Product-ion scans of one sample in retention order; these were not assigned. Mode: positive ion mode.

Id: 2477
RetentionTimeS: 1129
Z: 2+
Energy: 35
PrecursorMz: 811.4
666.1:17%
667.2:4%
679.3:3%
680.1:49%
681.0:15%
722.7:15%
723.5:3%
727.7:5%
736.6:100%
737.6:19%
788.2:13%
789.3:8%
792.7:3%
793.6:5%
994.6:4%
1065.6:7%
1066.5:6%
1164.7:13%
1165.6:12%
1166.5:3%
1221.6:8%
1222.6:7%
END

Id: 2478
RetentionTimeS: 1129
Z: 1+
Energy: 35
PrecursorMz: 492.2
149.2:3%
191.1:10%
209.2:100%
210.3:7%
249.0:2%
421.1:5%
439.2:17%
456.6:2%
457.2:10%
458.3:3%
474.3:2%
END

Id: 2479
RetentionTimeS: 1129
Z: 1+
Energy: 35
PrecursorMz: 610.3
174.2:3%
195.2:16%
236.2:9%
336.4:3%
348.4:3%
365.3:14%
366.2:4%
368.2:12%
380.4:3%
395.3:4%
396.4:7%
397.3:100%
398.4:21%
399.4:3%
434.3:3%
436.2:15%
448.3:89%
449.3:25%
450.5:4%
577.3:23%
578.3:7%
592.4:3%
END

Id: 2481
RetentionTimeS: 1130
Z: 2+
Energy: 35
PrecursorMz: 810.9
666.1:17%
667.1:4%
680.2:48%
681.1:8%
722.4:12%
723.0:9%
727.7:5%
728.8:4%
736.6:100%
737.6:17%
788.2:13%
789.0:4%
793.3:9%
794.0:3%
994.5:4%
1065.6:6%
1066.6:6%
1164.6:19%
1165.6:14%
1166.7:4%
1221.5:8%
1222.6:7%
END

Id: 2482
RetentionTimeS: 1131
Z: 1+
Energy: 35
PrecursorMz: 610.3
174.2:3%
195.2:18%
224.2:5%
236.2:7%
365.3:14%
366.4:7%
368.3:12%
369.3:3%
381.2:3%
395.3:4%
396.5:10%
397.3:98%
398.3:27%
399.3:3%
436.3:11%
448.3:100%
449.3:28%
450.3:3%
577.4:25%
578.4:7%
591.4:4%
592.3:4%
END

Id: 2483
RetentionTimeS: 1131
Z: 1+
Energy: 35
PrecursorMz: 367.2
123.2:4%
141.1:19%
187.1:41%
197.2:2%
205.1:100%
235.8:3%
249.3:2%
269.8:2%
285.0:3%
312.3:6%
324.2:4%
334.2:2%
336.4:5%
337.4:2%
346.2:3%
348.3:17%
349.1:9%
350.6:10%
351.3:9%
353.4:3%
356.5:11%
358.8:2%
END

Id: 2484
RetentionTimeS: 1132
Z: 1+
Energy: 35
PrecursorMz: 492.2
149.2:5%
191.1:11%
209.2:100%
210.3:11%
227.2:2%
284.1:2%
422.1:2%
439.2:12%
455.5:2%
456.7:8%
457.3:8%
458.2:2%
472.6:4%
473.7:4%
474.4:6%
475.2:4%
END

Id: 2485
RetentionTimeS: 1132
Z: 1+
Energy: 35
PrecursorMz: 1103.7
485.3:18%
486.5:16%
504.3:7%
514.4:6%
536.3:6%
607.3:14%
632.5:7%
647.3:21%
648.4:7%
665.3:100%
666.3:44%
667.4:8%
745.4:7%
834.5:8%
859.5:6%
892.5:11%
893.3:9%
1043.5:32%
1044.6:21%
1045.5:9%
1083.7:21%
1084.6:11%
END

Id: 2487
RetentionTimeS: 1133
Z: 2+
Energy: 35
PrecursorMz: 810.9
308.3:2%
666.1:17%
667.1:3%
679.9:32%
680.6:32%
722.4:8%
723.2:9%
727.7:5%
736.7:100%
737.7:16%
788.2:14%
789.1:4%
793.3:7%
794.2:3%
994.6:5%
1065.6:9%
1066.6:4%
1164.7:20%
1165.7:12%
1166.7:3%
1221.6:7%
1222.6:6%
END

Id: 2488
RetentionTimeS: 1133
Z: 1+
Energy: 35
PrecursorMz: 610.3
174.2:2%
195.1:12%
196.2:3%
224.2:3%
236.1:7%
337.3:3%
365.3:11%
366.4:4%
368.3:7%
369.2:2%
395.4:3%
397.2:100%
398.3:22%
434.4:4%
436.3:13%
448.3:90%
449.3:19%
577.4:25%
578.5:7%
592.3:4%
END

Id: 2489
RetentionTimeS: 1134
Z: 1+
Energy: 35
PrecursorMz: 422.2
161.3:3%
165.1:4%
189.2:2%
207.2:21%
225.1:60%
242.9:100%
387.2:2%
404.9:3%
END

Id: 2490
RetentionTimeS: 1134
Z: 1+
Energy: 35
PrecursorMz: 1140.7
784.5:2%
1010.5:4%
1011.6:4%
1053.6:2%
1081.7:100%
1082.7:53%
1083.7:16%
1084.8:10%
1112.8:2%
1121.8:34%
1122.7:21%
1123.8:11%
END

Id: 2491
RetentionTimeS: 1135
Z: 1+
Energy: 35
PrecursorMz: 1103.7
339.3:4%
391.4:3%
485.4:11%
486.3:7%
504.3:5%
607.4:14%
632.4:9%
647.5:18%
648.4:8%
665.4:100%
666.4:39%
667.3:12%
834.3:5%
876.4:3%
891.7:8%
892.5:12%
893.5:10%
1043.4:27%
1044.5:20%
1045.5:4%
1083.7:24%
1084.8:11%
END

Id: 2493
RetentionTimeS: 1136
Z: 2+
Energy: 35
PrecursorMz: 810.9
308.3:5%
666.1:13%
667.1:5%
679.8:41%
680.6:39%
722.7:20%
727.7:5%
728.4:3%
736.7:100%
737.6:26%
787.9:10%
788.6:12%
793.3:7%
794.3:6%
994.5:6%
1065.5:10%
1066.7:5%
1164.6:24%
1165.7:17%
1166.6:4%
1221.6:10%
1222.7:6%
END

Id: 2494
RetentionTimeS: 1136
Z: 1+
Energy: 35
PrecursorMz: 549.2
255.1:100%
256.2:12%
417.1:79%
418.1:11%
532.1:3%
END

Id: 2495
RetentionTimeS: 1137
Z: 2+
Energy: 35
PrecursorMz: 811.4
308.2:6%
666.1:23%
667.1:7%
680.2:79%
681.1:22%
722.7:20%
723.6:9%
727.8:8%
736.5:100%
737.1:86%
738.1:12%
788.2:27%
793.3:11%
794.3:7%
994.6:6%
1065.6:14%
1066.5:6%
1164.6:30%
1165.5:20%
1166.6:8%
1221.7:12%
1222.7:8%
END

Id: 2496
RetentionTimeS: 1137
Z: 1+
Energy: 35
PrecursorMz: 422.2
161.2:4%
165.1:4%
207.1:25%
225.1:53%
242.9:100%
404.3:5%
END

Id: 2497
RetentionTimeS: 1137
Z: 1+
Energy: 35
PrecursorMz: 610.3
174.2:4%
195.1:15%
224.3:3%
236.2:9%
336.3:3%
365.3:10%
366.3:5%
368.3:8%
369.3:3%
395.4:4%
397.3:98%
398.4:27%
399.4:4%
434.3:3%
436.3:15%
437.3:3%
448.3:100%
449.3:24%
450.4:3%
577.3:24%
578.3:9%
592.5:3%
END

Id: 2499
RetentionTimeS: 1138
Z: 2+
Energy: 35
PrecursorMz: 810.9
308.3:4%
666.1:16%
671.7:4%
680.2:54%
681.2:10%
722.6:11%
727.8:5%
736.7:100%
737.7:23%
788.2:16%
789.1:4%
793.2:5%
794.1:7%
994.4:3%
995.5:4%
1065.6:10%
1066.7:4%
1164.7:23%
1165.7:12%
1166.9:6%
1221.8:10%
1222.6:4%
END

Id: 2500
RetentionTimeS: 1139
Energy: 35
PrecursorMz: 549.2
255.1:100%
256.2:9%
417.1:80%
418.1:7%
532.1:5%
END

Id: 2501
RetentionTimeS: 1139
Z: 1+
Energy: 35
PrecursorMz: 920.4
355.2:11%
401.4:5%
423.3:4%
433.2:4%
502.4:5%
503.4:7%
520.4:100%
521.4:22%
541.4:10%
608.4:5%
621.5:12%
622.4:10%
626.4:7%
710.1:3%
719.4:3%
734.3:6%
737.5:15%
738.4:5%
755.5:26%
884.8:3%
902.7:10%
903.7:6%
END

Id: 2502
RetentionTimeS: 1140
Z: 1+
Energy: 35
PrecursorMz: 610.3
174.2:2%
195.2:14%
224.2:3%
236.3:7%
365.3:13%
366.3:5%
368.2:8%
369.3:3%
395.3:3%
397.3:100%
398.3:24%
399.4:3%
434.3:2%
436.3:12%
448.3:96%
449.3:22%
450.4:3%
577.3:21%
578.3:9%
591.3:2%
592.4:3%
END

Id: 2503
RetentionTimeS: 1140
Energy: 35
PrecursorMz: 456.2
306.9:3%
315.2:100%
316.3:20%
411.3:5%
428.3:44%
429.3:9%
438.6:9%
439.2:30%
440.3:10%
END

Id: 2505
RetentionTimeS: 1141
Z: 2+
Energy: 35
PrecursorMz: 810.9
538.4:5%
666.1:28%
667.3:5%
680.1:94%
681.1:24%
722.6:28%
727.6:6%
736.4:100%
737.1:92%
738.0:8%
788.2:26%
789.0:7%
793.2:15%
794.0:5%
994.6:7%
1065.8:8%
1066.7:6%
1164.7:29%
1165.6:17%
1166.6:7%
1221.6:12%
1222.8:9%
END

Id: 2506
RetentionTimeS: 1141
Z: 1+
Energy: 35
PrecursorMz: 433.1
271.1:100%
272.2:13%
END

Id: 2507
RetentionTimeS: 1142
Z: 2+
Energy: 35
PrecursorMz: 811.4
308.3:6%
666.2:23%
667.0:6%
680.1:88%
681.1:22%
722.7:24%
723.5:6%
727.8:8%
736.5:92%
737.1:100%
738.1:7%
788.0:16%
788.7:12%
793.3:14%
794.2:5%
994.4:6%
1065.5:15%
1066.7:8%
1164.7:29%
1165.6:19%
1221.7:10%
1222.7:9%
END

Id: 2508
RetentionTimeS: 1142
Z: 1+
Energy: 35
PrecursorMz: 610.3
174.3:3%
195.2:13%
224.3:3%
236.3:7%
348.3:3%
365.3:12%
366.3:5%
368.3:11%
369.3:3%
395.3:3%
397.2:100%
398.3:21%
399.4:3%
436.3:12%
437.4:3%
448.2:92%
449.3:24%
450.4:4%
577.4:20%
578.4:7%
592.3:3%
593.3:2%
END

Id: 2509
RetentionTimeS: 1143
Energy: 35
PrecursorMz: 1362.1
532.2:6%
886.5:5%
903.0:9%
1101.6:20%
1102.6:13%
1263.8:7%
1291.5:26%
1307.0:30%
1311.7:28%
1313.2:35%
1315.3:29%
1318.7:18%
1331.5:30%
1332.2:18%
1332.9:5%
1334.2:25%
1335.2:5%
1337.7:26%
1339.1:35%
1340.1:100%
1341.9:6%
1347.3:5%
END

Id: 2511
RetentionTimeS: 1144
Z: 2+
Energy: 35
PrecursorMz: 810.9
666.2:18%
667.1:3%
680.1:67%
681.1:13%
722.5:12%
723.1:11%
727.7:8%
736.7:100%
737.6:25%
788.2:22%
789.0:8%
793.3:10%
794.1:4%
994.5:5%
995.6:3%
1065.6:12%
1066.6:7%
1164.7:19%
1165.7:12%
1166.7:6%
1221.7:8%
1222.7:7%
END

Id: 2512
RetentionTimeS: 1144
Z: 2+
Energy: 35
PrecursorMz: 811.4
665.9:11%
666.6:10%
679.9:29%
680.6:34%
681.8:3%
722.6:16%
723.5:4%
727.7:6%
736.7:100%
737.6:21%
787.9:8%
788.6:10%
793.2:7%
794.1:5%
994.6:4%
1065.6:7%
1066.6:5%
1164.6:17%
1165.6:11%
1166.7:4%
1221.7:8%
1222.7:5%
END

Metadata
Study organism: Glycine max
Acquired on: LTQ-FT (Thermo Fisher Scientific)
Sample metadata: tissue: green seed; cultivar: Kamogawashichiri; organism: Glycine max
Project: Comparison of seed metabolites among soybean varieties
